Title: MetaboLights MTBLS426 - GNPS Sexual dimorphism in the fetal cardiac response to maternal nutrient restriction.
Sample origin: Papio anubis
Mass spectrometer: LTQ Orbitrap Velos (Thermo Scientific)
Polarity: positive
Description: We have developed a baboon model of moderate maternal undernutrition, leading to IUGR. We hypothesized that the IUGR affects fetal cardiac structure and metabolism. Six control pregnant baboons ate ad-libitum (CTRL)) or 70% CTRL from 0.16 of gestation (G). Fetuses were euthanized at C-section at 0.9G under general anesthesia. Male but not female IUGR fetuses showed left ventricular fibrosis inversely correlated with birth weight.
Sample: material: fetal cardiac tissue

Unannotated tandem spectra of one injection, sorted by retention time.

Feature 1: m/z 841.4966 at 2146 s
184.0730[100%],337.2737[15%],506.2347[15%],120.9660[15%],408.2588[15%],338.2766[13%],386.2773[12%],407.2550[11%],505.2317[11%],488.2122[10%],385.2731[10%],457.2314[9%],458.2353[8%],487.2097[6%],659.4478[5%],659.5380[4%],195.0027[3%],351.2161[3%],352.2184[3%],360.2590[2%],359.2541[2%],440.2112[2%],124.9996[2%],104.1066[2%],185.0759[2%]

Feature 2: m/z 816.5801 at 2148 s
798.6458[100%],184.0013[27%],675.5612[17%],782.7610[8%],757.6551[8%],461.2676[8%],780.6395[7%],716.5720[6%],462.3129[6%],742.5766[6%],676.5878[4%],773.6094[3%],631.6946[3%],674.7114[3%],480.3291[3%],657.6743[2%],337.3175[2%],341.3974[2%],639.7986[2%],799.6465[2%]

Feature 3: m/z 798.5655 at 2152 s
780.7018[100%],184.0174[22%],739.6338[10%],738.6633[10%],657.6467[9%],698.6033[8%],658.6157[3%],762.6783[3%],639.6690[3%],558.4371[3%],755.6160[2%],615.7249[2%]

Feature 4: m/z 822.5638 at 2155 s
763.6375[100%],804.7278[60%],639.7540[16%],184.0848[11%],779.6925[5%],786.7980[4%],681.7997[3%],764.6015[2%],684.6442[2%],637.6705[2%]

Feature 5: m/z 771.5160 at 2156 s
184.0731[100%],185.0770[11%],599.5031[10%],337.2749[5%],525.4710[3%],98.9841[3%],124.9997[2%],543.4802[2%]

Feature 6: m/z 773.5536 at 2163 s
184.0425[100%],755.6897[44%],185.0498[17%],632.7135[7%],601.7114[4%],337.3559[4%],615.6623[3%],713.4691[3%],675.8095[3%],496.4938[3%],532.5067[2%],714.6199[2%]

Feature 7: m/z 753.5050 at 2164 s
735.6357[100%],337.3576[64%],679.6254[40%],661.6505[27%],697.6729[26%],612.7435[21%],599.6806[16%],694.6265[15%],629.6823[12%],567.6921[10%],553.6046[7%],693.5107[7%],655.7166[6%],563.7309[6%],525.6378[6%],362.4208[6%],507.7172[6%],736.2759[5%],613.7451[5%],630.8090[5%],710.6887[4%],393.4394[4%],611.6245[4%],695.6945[4%],627.5988[3%],539.7377[3%],501.6983[3%],361.3203[3%]

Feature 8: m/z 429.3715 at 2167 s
411.4310[100%],370.7522[29%],318.9824[23%],412.4430[20%],383.4197[19%],341.1687[16%],359.2099[10%],315.3095[9%],420.9716[9%],394.4640[8%],367.3922[8%],295.2967[8%],342.0653[7%],209.1090[7%],175.1581[6%],165.1107[6%],313.3696[6%],229.2031[6%],289.3234[5%],327.3030[5%],419.8531[5%],388.1105[5%],401.4483[4%],253.2713[4%],247.2217[4%],217.1488[4%],157.0275[4%],355.3700[4%]

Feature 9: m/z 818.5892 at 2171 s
800.6839[100%],718.6120[23%],183.9850[15%],678.5683[9%],759.5578[6%],782.6251[3%],633.7063[3%],677.6093[2%]

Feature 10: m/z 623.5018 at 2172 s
313.3310[100%],337.4091[70%],605.5909[45%],359.1688[30%],367.3871[27%],173.0500[23%],565.6364[22%],525.5481[22%],185.1231[19%],339.3374[17%],195.1330[17%],606.5919[17%],197.1813[16%],615.0439[14%],265.2555[14%],543.6606[14%],184.0183[14%],133.0849[13%],251.1938[13%],128.0046[13%],267.2245[13%],487.6681[12%],159.0569[11%],239.2398[11%],561.5671[11%],209.1421[10%],227.2865[10%],141.0227[10%]

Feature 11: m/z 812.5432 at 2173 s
753.5989[100%],724.5645[37%],794.6265[32%],627.6327[27%],735.6260[13%],754.5291[13%],183.9886[12%],795.6611[10%],671.6813[9%],629.5955[8%],752.7875[7%],611.6573[3%],500.4933[3%],780.7986[3%],643.5344[3%],556.3842[2%],341.3624[2%],672.6500[2%],388.1836[2%],530.4563[2%],714.6616[2%],725.7733[2%]

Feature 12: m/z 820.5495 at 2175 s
761.5367[100%],802.6876[70%],184.0083[32%],637.6024[14%],720.6215[13%],777.6697[12%],679.4888[12%],680.5663[5%],784.7689[5%],692.6589[4%],788.8643[4%],635.6782[3%],719.6532[3%],484.3689[2%],759.8113[2%],185.0915[2%],762.4476[2%],697.6501[2%]
